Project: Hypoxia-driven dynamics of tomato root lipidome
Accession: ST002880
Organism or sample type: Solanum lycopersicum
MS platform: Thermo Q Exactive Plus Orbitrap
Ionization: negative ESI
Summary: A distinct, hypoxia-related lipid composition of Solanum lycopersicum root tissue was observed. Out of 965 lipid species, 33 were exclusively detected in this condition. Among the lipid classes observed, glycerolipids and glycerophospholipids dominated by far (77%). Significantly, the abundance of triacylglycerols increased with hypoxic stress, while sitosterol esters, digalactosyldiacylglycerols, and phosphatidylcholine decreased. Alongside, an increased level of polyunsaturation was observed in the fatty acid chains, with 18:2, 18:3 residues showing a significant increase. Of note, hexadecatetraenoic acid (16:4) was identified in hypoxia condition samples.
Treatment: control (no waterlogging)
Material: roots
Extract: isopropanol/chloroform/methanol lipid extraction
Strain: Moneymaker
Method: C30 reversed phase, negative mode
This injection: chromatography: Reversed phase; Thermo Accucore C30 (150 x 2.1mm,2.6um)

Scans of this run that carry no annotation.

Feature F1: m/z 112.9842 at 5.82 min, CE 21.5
{"ions": [[68.9942, 100], [69.6668, 3], [112.9842, 9]]}

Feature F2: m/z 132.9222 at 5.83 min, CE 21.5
{"ions": [[100.9320, 7], [115.9193, 100], [116.9195, 4], [132.9221, 20]]}

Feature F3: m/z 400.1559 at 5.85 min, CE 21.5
{"ions": [[63.0614, 6], [71.0531, 26], [71.0570, 16], [87.9635, 7], [93.9435, 7], [99.9244, 60], [100.9321, 17], [115.9194, 34], [129.1105, 7], [144.9227, 39], [144.9319, 7], [276.3338, 7], [355.1584, 100]]}

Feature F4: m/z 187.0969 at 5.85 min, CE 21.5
{"ions": [[70.0320, 50], [97.9295, 7], [98.9377, 8], [99.9243, 11], [113.9248, 26], [125.0956, 44], [136.1519, 4], [158.8917, 8], [159.8932, 10], [187.0970, 100]]}

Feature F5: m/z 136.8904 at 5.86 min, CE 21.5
{"ions": [[74.9900, 2], [93.0329, 11], [136.8905, 100]]}

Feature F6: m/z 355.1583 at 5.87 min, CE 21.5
{"ions": [[88.8697, 1], [104.9404, 1], [115.9196, 1], [116.9272, 8], [311.1697, 2], [355.1582, 100]]}

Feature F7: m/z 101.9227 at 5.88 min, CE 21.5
{"ions": [[99.9243, 100], [101.9227, 39]]}

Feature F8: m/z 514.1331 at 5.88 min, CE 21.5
{"ions": [[71.0531, 43], [71.0570, 28], [79.9382, 13], [82.9810, 12], [99.9244, 100], [199.8512, 59], [200.8581, 92], [355.1583, 74]]}

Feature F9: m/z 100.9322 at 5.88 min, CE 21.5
{"ions": [[85.0407, 1], [100.9321, 100]]}

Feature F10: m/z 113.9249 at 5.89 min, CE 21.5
{"ions": [[68.9942, 33], [69.9976, 31], [97.9298, 9], [113.9248, 100]]}

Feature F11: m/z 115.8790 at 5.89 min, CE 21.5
{"ions": [[69.9248, 8], [69.9292, 12], [99.9243, 100], [115.8775, 7]]}

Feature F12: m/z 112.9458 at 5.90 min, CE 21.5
{"ions": [[68.9942, 100]]}

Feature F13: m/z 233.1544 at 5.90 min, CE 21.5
{"ions": [[70.8771, 10], [75.0201, 2], [219.8080, 2], [233.1543, 100]]}

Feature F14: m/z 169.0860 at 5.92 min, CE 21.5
{"ions": [[71.0486, 17], [125.0599, 10], [125.0958, 100], [169.0859, 33]]}

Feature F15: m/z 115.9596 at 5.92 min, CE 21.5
{"ions": [[71.0539, 7], [99.9243, 100], [115.9576, 6]]}

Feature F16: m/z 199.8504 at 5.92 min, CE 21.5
{"ions": [[71.0470, 4], [99.9242, 5], [116.9432, 1], [183.8567, 1], [197.1749, 1], [199.8502, 100]]}

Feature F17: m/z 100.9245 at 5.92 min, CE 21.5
{"ions": [[99.9243, 39], [100.8965, 1], [100.9025, 1], [100.9245, 47], [100.9321, 100], [100.9641, 1]]}

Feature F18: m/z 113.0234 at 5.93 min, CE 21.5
{"ions": [[68.9942, 100]]}

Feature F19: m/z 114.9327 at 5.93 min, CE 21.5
{"ions": [[68.9941, 16], [97.9300, 10], [99.9243, 78], [114.9327, 100]]}

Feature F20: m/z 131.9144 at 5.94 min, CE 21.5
{"ions": [[99.9243, 14], [100.9320, 6], [115.9193, 100]]}

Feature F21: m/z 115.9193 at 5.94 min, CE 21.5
{"ions": [[70.6583, 1], [70.6627, 1], [99.9243, 10], [115.9193, 100]]}

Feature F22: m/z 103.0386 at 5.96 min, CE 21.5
{"ions": [[57.0330, 39], [91.8762, 11], [100.9245, 100], [103.0387, 24]]}

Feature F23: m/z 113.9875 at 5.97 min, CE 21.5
{"ions": [[68.9942, 100], [69.9976, 93], [85.0572, 4], [97.9297, 34], [113.9875, 20]]}

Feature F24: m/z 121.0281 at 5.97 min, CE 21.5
{"ions": [[58.1047, 3], [66.2865, 3], [70.3878, 12], [70.3921, 10], [76.6090, 3], [100.5051, 3], [104.4315, 3], [121.0282, 100]]}

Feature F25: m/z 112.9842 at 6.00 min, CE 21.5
{"ions": [[68.9942, 100], [112.9843, 11]]}

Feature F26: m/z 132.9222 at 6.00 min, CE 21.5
{"ions": [[100.9321, 7], [115.9193, 100], [116.9194, 5], [132.9222, 20]]}

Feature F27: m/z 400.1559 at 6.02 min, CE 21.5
{"ions": [[99.9243, 63], [100.9322, 18], [115.9193, 35], [116.9275, 4], [144.9223, 43], [355.1582, 100]]}

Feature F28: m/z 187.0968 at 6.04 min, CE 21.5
{"ions": [[99.9243, 9], [109.0913, 6], [113.9250, 28], [115.9198, 7], [125.0958, 38], [142.9292, 7], [143.8980, 7], [158.8913, 8], [159.8930, 9], [187.0968, 100]]}

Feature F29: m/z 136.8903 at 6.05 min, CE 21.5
{"ions": [[50.0339, 3], [71.0438, 4], [71.0514, 10], [71.0554, 7], [93.0331, 7], [93.0442, 5], [105.9581, 3], [136.8905, 100]]}

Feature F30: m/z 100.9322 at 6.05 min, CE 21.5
{"ions": [[67.9446, 1], [69.8783, 2], [69.8825, 4], [83.9293, 1], [100.9321, 100]]}
